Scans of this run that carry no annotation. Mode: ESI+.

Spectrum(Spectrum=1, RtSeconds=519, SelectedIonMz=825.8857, mzs=[802.8879, 803.2222, 803.5583, 803.8915, 822.2355, 822.5698, 822.9045, 823.2393, 823.5736, 823.9084], intensities=[331, 418, 285, 140, 652, 999, 701, 365, 163, 61])

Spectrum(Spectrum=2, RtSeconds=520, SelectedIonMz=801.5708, mzs=[409.2604, 467.3055, 496.3246, 783.2819, 783.5300, 783.7806, 795.5501, 798.0342, 798.2912, 798.5405], intensities=[538, 642, 536, 735, 705, 492, 438, 521, 999, 746])

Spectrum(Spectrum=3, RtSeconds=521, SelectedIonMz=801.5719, mzs=[438.2842, 496.3259, 554.3689, 757.5105, 783.2817, 783.5287, 783.7761, 798.0347, 798.2852, 798.5422], intensities=[577, 603, 633, 541, 708, 857, 627, 604, 999, 998])

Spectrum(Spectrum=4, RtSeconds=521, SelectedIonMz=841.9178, mzs=[822.2358, 822.5707, 822.9046, 823.2382, 825.8220, 826.0715, 826.3231, 840.0825, 840.3336, 841.9185], intensities=[849, 999, 520, 356, 298, 250, 189, 271, 555, 788])

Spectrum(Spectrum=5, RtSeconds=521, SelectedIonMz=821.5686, mzs=[685.4370, 802.8874, 803.2225, 803.5573, 803.8913, 817.8994, 819.5511, 819.8033, 820.0549, 821.5634], intensities=[120, 650, 999, 641, 269, 114, 134, 227, 218, 399])

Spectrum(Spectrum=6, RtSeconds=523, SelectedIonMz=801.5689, mzs=[447.2864, 467.3048, 783.0294, 783.2795, 783.5246, 783.7732, 797.8771, 798.0375, 798.2848, 798.5359], intensities=[522, 502, 589, 829, 999, 744, 530, 635, 902, 826])

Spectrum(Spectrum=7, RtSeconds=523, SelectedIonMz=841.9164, mzs=[822.2326, 822.5684, 822.9005, 823.2366, 825.8193, 826.0710, 826.3216, 840.0787, 840.3298, 841.9154], intensities=[937, 999, 569, 288, 293, 241, 182, 268, 557, 897])

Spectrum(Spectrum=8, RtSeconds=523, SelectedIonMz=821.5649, mzs=[685.4352, 802.8867, 803.2193, 803.5547, 803.8894, 817.8958, 819.5490, 819.8004, 820.0513, 821.5608], intensities=[127, 841, 999, 749, 272, 110, 185, 223, 302, 458])

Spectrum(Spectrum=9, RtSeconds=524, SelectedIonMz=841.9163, mzs=[822.2317, 822.5665, 822.9041, 823.2365, 825.8206, 826.0684, 826.3213, 840.0793, 840.3293, 841.9153], intensities=[871, 999, 563, 309, 221, 247, 212, 288, 540, 949])

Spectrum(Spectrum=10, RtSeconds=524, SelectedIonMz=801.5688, mzs=[467.3063, 496.3246, 757.7601, 783.2741, 783.5270, 783.7734, 798.0361, 798.2866, 798.5417, 799.0325], intensities=[423, 440, 483, 943, 844, 698, 587, 691, 999, 424])

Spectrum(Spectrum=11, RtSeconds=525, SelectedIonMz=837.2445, mzs=[685.4349, 686.4400, 819.8015, 820.0495, 820.3037, 825.8199, 826.0746, 834.3137, 834.5611, 837.2436], intensities=[365, 200, 199, 169, 117, 161, 139, 129, 120, 999])

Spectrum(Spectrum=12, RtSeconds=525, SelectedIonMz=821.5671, mzs=[685.4379, 802.8862, 803.2217, 803.5557, 803.8905, 817.8896, 819.5500, 819.8005, 820.0516, 821.5621], intensities=[142, 734, 999, 657, 267, 112, 156, 330, 332, 401])

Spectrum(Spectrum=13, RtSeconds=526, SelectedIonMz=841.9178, mzs=[822.2333, 822.5689, 822.9038, 823.2396, 825.8212, 826.0728, 826.3245, 840.0848, 840.3329, 841.9171], intensities=[796, 988, 636, 309, 270, 252, 180, 294, 534, 999])

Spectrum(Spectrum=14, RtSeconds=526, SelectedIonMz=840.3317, mzs=[822.2357, 822.5703, 822.9034, 825.8184, 826.0710, 836.9114, 837.2471, 837.5795, 837.9138, 840.3311], intensities=[819, 944, 497, 270, 291, 609, 999, 750, 429, 481])

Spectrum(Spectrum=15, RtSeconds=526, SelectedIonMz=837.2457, mzs=[685.4384, 686.4399, 819.5550, 819.8014, 820.0559, 820.3037, 825.5692, 825.8209, 834.5670, 837.2474], intensities=[403, 163, 120, 147, 135, 143, 110, 151, 202, 999])

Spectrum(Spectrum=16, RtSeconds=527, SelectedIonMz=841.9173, mzs=[822.2347, 822.5675, 822.9055, 823.2375, 825.8241, 826.0718, 826.3218, 840.0809, 840.3320, 841.9164], intensities=[766, 891, 562, 286, 250, 208, 150, 283, 489, 999])

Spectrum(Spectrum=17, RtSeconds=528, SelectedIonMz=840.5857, mzs=[822.2361, 822.5702, 822.9056, 825.8206, 826.0715, 836.9106, 837.2458, 837.5804, 837.9147, 840.5813], intensities=[781, 999, 589, 252, 282, 505, 922, 612, 377, 449])

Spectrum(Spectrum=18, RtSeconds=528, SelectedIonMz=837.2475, mzs=[685.4351, 686.4407, 794.5354, 819.8029, 820.0568, 825.5706, 825.8215, 826.0755, 834.5702, 837.2460], intensities=[328, 177, 138, 181, 171, 127, 160, 142, 150, 999])

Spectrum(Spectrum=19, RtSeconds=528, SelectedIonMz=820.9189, mzs=[467.3059, 685.4337, 686.4385, 802.8876, 803.2216, 803.5563, 803.8903, 804.2318, 817.5613, 817.9007], intensities=[133, 203, 132, 987, 999, 593, 333, 112, 130, 112])

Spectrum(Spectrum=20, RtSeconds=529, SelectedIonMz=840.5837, mzs=[822.2342, 822.5674, 822.9033, 825.8226, 826.0692, 836.9091, 837.2430, 837.5790, 837.9153, 840.5811], intensities=[951, 977, 602, 288, 273, 603, 999, 777, 413, 466])

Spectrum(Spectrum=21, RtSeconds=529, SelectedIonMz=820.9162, mzs=[158.1313, 685.4334, 686.4437, 783.5250, 802.8865, 803.2214, 803.5516, 803.8913, 817.5618, 817.8970], intensities=[139, 210, 101, 107, 999, 779, 594, 237, 143, 118])

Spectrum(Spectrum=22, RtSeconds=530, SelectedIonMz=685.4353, mzs=[685.4351], intensities=[999])

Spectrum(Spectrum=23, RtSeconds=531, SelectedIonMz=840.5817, mzs=[822.2329, 822.5679, 822.9028, 825.8195, 826.0715, 836.9074, 837.2418, 837.5779, 837.9119, 840.5814], intensities=[940, 999, 686, 329, 360, 564, 970, 773, 441, 516])

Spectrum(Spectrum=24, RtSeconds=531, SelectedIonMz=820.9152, mzs=[158.1318, 554.3648, 685.4362, 802.8838, 803.2226, 803.5547, 803.8875, 817.5610, 817.9017, 818.2296], intensities=[143, 130, 260, 945, 999, 587, 270, 156, 129, 125])

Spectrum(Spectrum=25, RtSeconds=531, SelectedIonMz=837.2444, mzs=[685.4377, 686.4395, 819.8013, 820.0479, 825.5666, 825.8174, 826.0710, 834.3124, 834.5600, 837.2430], intensities=[284, 102, 116, 122, 103, 108, 131, 127, 166, 999])

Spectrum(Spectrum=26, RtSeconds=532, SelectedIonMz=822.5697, mzs=[802.8873, 803.2210, 803.5563, 803.8909, 819.5522, 819.8005, 820.0527, 820.3042, 820.5531, 822.5688], intensities=[88, 104, 64, 30, 30, 59, 50, 50, 31, 999])

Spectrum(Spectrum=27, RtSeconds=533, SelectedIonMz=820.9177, mzs=[438.2824, 467.3034, 685.4377, 686.4410, 783.5277, 802.8870, 803.2202, 803.5566, 803.8876, 817.5510], intensities=[172, 178, 258, 176, 190, 838, 999, 587, 202, 217])

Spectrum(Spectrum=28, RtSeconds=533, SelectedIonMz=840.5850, mzs=[822.2332, 822.5691, 822.9020, 823.2399, 826.0724, 836.9102, 837.2456, 837.5804, 837.9139, 840.5824], intensities=[809, 999, 625, 286, 260, 477, 868, 633, 319, 425])

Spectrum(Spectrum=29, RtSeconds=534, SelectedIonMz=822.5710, mzs=[802.8901, 803.2241, 803.5591, 803.8919, 819.5518, 819.8058, 820.0544, 820.3053, 820.5577, 822.5707], intensities=[64, 75, 49, 26, 28, 51, 60, 42, 30, 999])

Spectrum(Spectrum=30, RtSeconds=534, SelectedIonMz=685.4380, mzs=[684.4526, 684.7107, 685.4378], intensities=[6, 6, 999])

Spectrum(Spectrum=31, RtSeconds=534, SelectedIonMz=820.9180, mzs=[438.2802, 467.3021, 525.3467, 685.4385, 783.2773, 802.8881, 803.2244, 803.5615, 803.8898, 817.5646], intensities=[190, 227, 201, 294, 209, 821, 999, 618, 305, 256])

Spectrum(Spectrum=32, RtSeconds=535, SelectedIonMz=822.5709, mzs=[685.4386, 802.8904, 803.2255, 803.5580, 819.5508, 819.8040, 820.0536, 820.3058, 820.5555, 822.5708], intensities=[25, 56, 59, 36, 27, 54, 61, 43, 28, 999])

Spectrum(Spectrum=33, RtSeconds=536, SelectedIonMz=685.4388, mzs=[685.4377], intensities=[999])

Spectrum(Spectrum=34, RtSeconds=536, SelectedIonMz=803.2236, mzs=[447.2861, 758.0167, 783.0251, 783.2801, 783.5333, 783.7783, 784.0356, 784.2767, 799.5262, 803.2220], intensities=[18, 22, 46, 68, 53, 60, 26, 18, 18, 999])

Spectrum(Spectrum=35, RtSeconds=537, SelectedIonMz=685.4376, mzs=[684.4653, 684.9665, 685.2108, 685.4377], intensities=[5, 5, 6, 999])

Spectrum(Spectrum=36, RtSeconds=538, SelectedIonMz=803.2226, mzs=[757.5099, 757.7635, 783.0264, 783.2798, 783.5342, 783.7759, 784.0237, 799.5212, 801.5382, 803.2220], intensities=[25, 24, 30, 63, 80, 63, 44, 25, 29, 999])

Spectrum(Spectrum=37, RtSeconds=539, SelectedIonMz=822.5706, mzs=[685.4359, 802.8869, 803.2230, 803.5588, 819.5524, 819.8026, 820.0532, 820.3025, 820.5552, 822.5699], intensities=[23, 31, 38, 25, 25, 47, 49, 40, 26, 999])

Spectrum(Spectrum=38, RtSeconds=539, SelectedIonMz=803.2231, mzs=[761.7560, 762.0076, 783.0321, 783.2782, 783.5350, 783.7784, 784.0286, 787.0319, 799.5394, 803.2224], intensities=[37, 34, 58, 81, 76, 63, 50, 33, 38, 999])

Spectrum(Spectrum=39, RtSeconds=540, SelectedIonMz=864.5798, mzs=[822.2327, 822.5696, 822.9079, 825.8214, 826.0716, 841.5818, 841.9191, 842.2535, 842.5866, 861.2658], intensities=[467, 630, 393, 271, 299, 895, 999, 678, 352, 266])

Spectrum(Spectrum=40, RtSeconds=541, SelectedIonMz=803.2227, mzs=[758.5105, 783.0298, 783.2800, 783.5277, 783.7819, 784.0302, 784.2692, 799.5142, 799.7650, 803.2210], intensities=[33, 53, 95, 74, 68, 57, 33, 31, 38, 999])

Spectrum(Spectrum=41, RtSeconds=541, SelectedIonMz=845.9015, mzs=[822.2355, 822.5691, 822.9035, 823.2384, 825.8214, 826.0721, 841.9160, 842.2513, 842.5845, 842.9186], intensities=[721, 999, 625, 307, 146, 136, 322, 670, 424, 159])

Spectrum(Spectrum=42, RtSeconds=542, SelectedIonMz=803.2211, mzs=[783.0323, 783.2797, 783.5268, 783.7791, 784.0299, 787.2822, 799.5243, 799.7657, 800.0223, 803.2211], intensities=[106, 179, 168, 153, 51, 41, 73, 49, 42, 999])

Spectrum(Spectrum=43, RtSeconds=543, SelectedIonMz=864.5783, mzs=[822.2344, 822.5695, 822.9041, 823.2369, 841.2427, 841.5829, 841.9157, 842.2493, 842.5867, 861.2631], intensities=[554, 553, 403, 253, 254, 999, 974, 651, 328, 346])

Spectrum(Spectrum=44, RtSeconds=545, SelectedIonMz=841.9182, mzs=[822.2361, 822.5706, 822.9054, 823.2399, 823.5748, 825.8235, 826.0750, 840.0831, 840.3320, 841.9184], intensities=[585, 769, 502, 241, 118, 104, 123, 140, 242, 999])

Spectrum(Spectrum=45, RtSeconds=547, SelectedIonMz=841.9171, mzs=[822.2352, 822.5698, 822.9040, 823.2390, 823.5714, 825.8215, 826.0726, 840.0820, 840.3323, 841.9163], intensities=[599, 759, 484, 237, 120, 113, 126, 129, 255, 999])

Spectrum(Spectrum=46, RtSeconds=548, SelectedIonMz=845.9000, mzs=[822.2354, 822.5701, 822.9036, 823.2392, 823.5729, 826.0717, 841.9163, 842.2508, 842.5845, 842.9207], intensities=[735, 999, 676, 325, 125, 121, 372, 711, 464, 186])

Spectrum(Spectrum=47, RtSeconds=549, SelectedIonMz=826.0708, mzs=[822.2341, 822.5685, 822.9032, 823.2380, 823.5704, 823.9072, 826.0717], intensities=[437, 999, 844, 447, 189, 63, 96])

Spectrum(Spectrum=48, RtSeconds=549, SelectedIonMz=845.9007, mzs=[822.2338, 822.5682, 822.9041, 823.2377, 823.5735, 825.8199, 841.9158, 842.2506, 842.5839, 842.9198], intensities=[783, 999, 711, 328, 126, 114, 374, 822, 527, 207])

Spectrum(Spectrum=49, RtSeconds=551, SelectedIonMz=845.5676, mzs=[822.2346, 822.5688, 822.9042, 823.2379, 823.5723, 841.5803, 841.9160, 842.2512, 842.5851, 842.9227], intensities=[642, 878, 569, 263, 105, 318, 999, 921, 494, 176])

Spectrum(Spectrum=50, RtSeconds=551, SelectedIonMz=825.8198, mzs=[822.2339, 822.5682, 822.9037, 823.2382, 823.5704, 823.9066, 825.8212], intensities=[590, 999, 712, 381, 173, 63, 68])

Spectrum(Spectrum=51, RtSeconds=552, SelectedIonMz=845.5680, mzs=[822.2344, 822.5689, 822.9040, 823.2362, 823.5701, 841.5817, 841.9152, 842.2512, 842.5853, 842.9209], intensities=[639, 812, 495, 264, 112, 313, 999, 879, 453, 180])

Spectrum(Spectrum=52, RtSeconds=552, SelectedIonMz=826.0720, mzs=[822.2355, 822.5688, 822.9037, 823.2385, 823.5709, 823.9070, 826.0739], intensities=[435, 999, 872, 458, 203, 59, 94])

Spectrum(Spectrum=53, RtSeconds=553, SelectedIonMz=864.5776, mzs=[822.2323, 822.5701, 822.9019, 841.5803, 841.9164, 842.2496, 842.5840, 860.9279, 861.2649, 861.5937], intensities=[632, 712, 347, 805, 999, 520, 394, 432, 391, 493])

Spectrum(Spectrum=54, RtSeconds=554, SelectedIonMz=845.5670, mzs=[822.2327, 822.5709, 822.9033, 823.2351, 823.5762, 841.5786, 841.9161, 842.2523, 842.5848, 842.9219], intensities=[641, 846, 658, 328, 170, 401, 994, 999, 546, 228])

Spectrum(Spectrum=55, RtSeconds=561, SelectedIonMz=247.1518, mzs=[83.0292, 107.0321, 124.0610, 125.0641, 148.0636, 165.0925], intensities=[34, 100, 999, 67, 246, 87])

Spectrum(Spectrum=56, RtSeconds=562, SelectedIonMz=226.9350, mzs=[64.9433, 90.9467, 107.0310, 124.0603, 149.0600, 158.9397], intensities=[94, 999, 64, 216, 77, 51])

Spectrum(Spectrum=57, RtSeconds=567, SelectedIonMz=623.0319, mzs=[331.9444, 393.9636, 413.9713, 415.9664, 455.9818, 475.9892, 477.9850, 540.0034, 558.0135, 623.0311], intensities=[118, 202, 127, 121, 198, 218, 352, 999, 342, 731])

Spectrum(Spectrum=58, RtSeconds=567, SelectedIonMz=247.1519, mzs=[107.0314, 110.0441, 124.0603, 125.0592, 148.0634, 149.0662, 150.0740, 154.0494, 165.0930, 189.0920], intensities=[69, 45, 999, 75, 368, 37, 42, 49, 126, 46])

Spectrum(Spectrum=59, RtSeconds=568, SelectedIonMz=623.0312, mzs=[331.9428, 393.9634, 413.9714, 415.9667, 455.9822, 475.9887, 477.9853, 540.0040, 558.0143, 623.0319], intensities=[123, 251, 141, 134, 187, 228, 365, 999, 326, 767])

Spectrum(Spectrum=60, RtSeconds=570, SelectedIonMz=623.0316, mzs=[331.9438, 393.9631, 413.9707, 415.9659, 455.9830, 475.9891, 477.9851, 540.0035, 558.0135, 623.0319], intensities=[147, 215, 151, 128, 179, 231, 358, 999, 301, 709])

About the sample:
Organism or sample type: Paenibacillus
Acquired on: impact HD
Study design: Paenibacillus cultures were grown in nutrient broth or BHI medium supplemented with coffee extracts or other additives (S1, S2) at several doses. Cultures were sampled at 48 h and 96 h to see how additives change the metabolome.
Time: 48 h
Material: bacterial culture extract
Treatment: coffee extract
Medium: Nutrient Broth
Dataset: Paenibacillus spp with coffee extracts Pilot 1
